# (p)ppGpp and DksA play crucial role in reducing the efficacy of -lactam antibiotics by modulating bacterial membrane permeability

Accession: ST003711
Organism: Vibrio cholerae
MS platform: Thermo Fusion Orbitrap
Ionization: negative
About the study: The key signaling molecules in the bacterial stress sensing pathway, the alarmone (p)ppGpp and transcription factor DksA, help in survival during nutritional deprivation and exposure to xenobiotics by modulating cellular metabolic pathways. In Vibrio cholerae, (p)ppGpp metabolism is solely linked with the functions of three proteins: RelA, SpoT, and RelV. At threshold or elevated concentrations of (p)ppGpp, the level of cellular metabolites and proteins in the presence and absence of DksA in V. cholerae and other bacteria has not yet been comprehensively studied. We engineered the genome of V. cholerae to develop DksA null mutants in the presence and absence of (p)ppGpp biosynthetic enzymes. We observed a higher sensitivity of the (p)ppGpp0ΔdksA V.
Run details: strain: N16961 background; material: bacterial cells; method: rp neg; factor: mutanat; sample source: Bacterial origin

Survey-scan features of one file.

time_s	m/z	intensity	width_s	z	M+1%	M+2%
3	155.8969	2.6e4	15	-	-	-
3	417.8547	1.7e4	20	-	-	-
7	592.7305	7.6e3	7	-	-	-
7	425.8135	4.6e3	14	-	-	-
7	372.8965	4.0e3	18	-	-	-
8	300.8903	3.2e3	14	-	-	-
10	219.9313	8.7e3	30	-	-	-
10	456.8615	5.8e3	19	-	-	-
10	608.8087	5.0e3	21	-	-	-
10	557.8115	4.8e3	12	-	-	-
10	124.0402	4.6e3	18	-	-	-
10	115.0147	3.1e3	12	-	-	-
12	394.8909	2.6e4	23	-	-	-
12	90.9951	7.6e3	11	-	-	-
12	94.9948	4.4e3	16	-	-	-
12	471.8370	3.5e3	16	-	-	-
12	155.0713	3.0e3	18	-	-	-
14	337.9166	3.9e3	19	-	-	-
14	460.8218	2.6e3	18	-	-	-
16	161.8844	1.1e4	9	-	-	-
16	337.8625	9.0e3	12	-	-	-
16	91.2348	4.9e3	16	-	-	-
16	595.6638	4.8e3	16	-	-	-
16	300.9193	4.5e3	16	-	-	-
16	492.8058	4.3e3	18	-	-	-
16	476.8294	4.3e3	14	-	-	-
17	138.8600	5.6e3	21	-	-	-
17	157.9311	4.6e3	23	-	-	-
19	105.0192	1.5e4	32	-	-	-
19	176.9980	5.0e3	18	-	-	-
19	410.8236	4.1e3	11	-	-	-
19	271.9245	3.7e3	23	-	-	-
19	217.8776	3.0e3	12	-	-	-
21	290.8540	8.5e3	14	-	-	-
21	232.7639	7.4e3	12	-	-	-
21	340.8598	5.8e3	14	-	-	-
21	542.8220	5.7e3	16	-	-	-
21	234.7616	4.9e3	9	-	-	-
21	90.7736	3.8e3	18	-	-	-
21	412.8525	3.2e3	12	-	-	-
